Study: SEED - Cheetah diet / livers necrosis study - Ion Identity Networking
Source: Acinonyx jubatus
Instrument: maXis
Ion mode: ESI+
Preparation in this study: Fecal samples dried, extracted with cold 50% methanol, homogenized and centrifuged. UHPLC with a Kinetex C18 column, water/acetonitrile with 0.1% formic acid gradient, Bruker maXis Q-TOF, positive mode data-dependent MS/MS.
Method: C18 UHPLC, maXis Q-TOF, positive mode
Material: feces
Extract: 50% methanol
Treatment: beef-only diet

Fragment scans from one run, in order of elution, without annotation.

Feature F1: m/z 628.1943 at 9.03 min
strong (>30%): 223.0643 355.0698 356.0728
medium (5-30%): 225.0420 266.9981 281.0496 285.0100 299.0600 300.0597 341.0167 357.0678 359.0293 371.0993 429.0915

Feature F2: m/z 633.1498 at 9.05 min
strong (>30%): 633.1499
medium (5-30%): 223.0644 355.0726 357.0692
weak (<5%): 225.0578 283.2646 285.0100 286.0092 287.0065 299.0647 300.0630 301.0596 356.0708 358.0702

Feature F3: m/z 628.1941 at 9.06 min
strong (>30%): 223.0640 285.0109 299.0620 355.0698 356.0701 357.0675
medium (5-30%): 73.0476 224.0631 225.0436 267.0003 281.0514 341.0187 359.0300 371.1017

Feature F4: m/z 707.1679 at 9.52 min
strong (>30%): 707.1669
medium (5-30%): 355.0680 357.0682
weak (<5%): 223.0646 299.0626 300.0640 301.0634 341.0171 356.0715 360.0288 361.0236 371.1010 373.0944 431.0819

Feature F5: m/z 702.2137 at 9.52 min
strong (>30%): 223.0637 299.0607 355.0688 356.0702 359.0294
medium (5-30%): 225.0446 281.0517 285.0118 341.0174 357.0661 360.0303 371.0987 429.0858 430.0883

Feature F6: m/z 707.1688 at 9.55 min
strong (>30%): 707.1699
medium (5-30%): 355.0704 357.0711
weak (<5%): 223.0638 224.0621 225.0585 285.0099 299.0604 300.0656 301.0599 356.0682 358.0696 359.0296 361.0287

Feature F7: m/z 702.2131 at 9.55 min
strong (>30%): 223.0636 285.0103 299.0616 355.0699 356.0707 359.0300
medium (5-30%): 149.0438 281.0513 297.0829 341.0207 357.0674 360.0311 371.0999 429.0896

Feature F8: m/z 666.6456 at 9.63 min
strong (>30%): 311.2948
medium (5-30%): 239.0929 283.2624 284.8155 309.2759 312.2977 341.0110 355.0707 663.4576 664.6285 666.6430

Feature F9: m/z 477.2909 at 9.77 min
strong (>30%): 253.0420 309.1038 365.1692
medium (5-30%): 147.1161 184.8882 254.0459 271.0558 307.1124 310.1099 366.1732 461.2673 462.2718

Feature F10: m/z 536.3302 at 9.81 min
strong (>30%): 282.2793 365.1695
medium (5-30%): 80.9475 184.8902 253.0419 281.2970 283.2808 299.3054 309.1042 310.1079 318.7917 366.1712 421.2308 499.2760

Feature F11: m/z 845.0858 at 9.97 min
strong (>30%): 845.0835
weak (<5%): 284.8152 782.1708

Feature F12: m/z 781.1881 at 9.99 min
strong (>30%): 781.1871
medium (5-30%): 299.0631 355.0705 356.0722 357.0684 359.0305
weak (<5%): 225.0524 281.0523 285.0103 301.0603 358.0660 372.1011 373.0943 431.0867
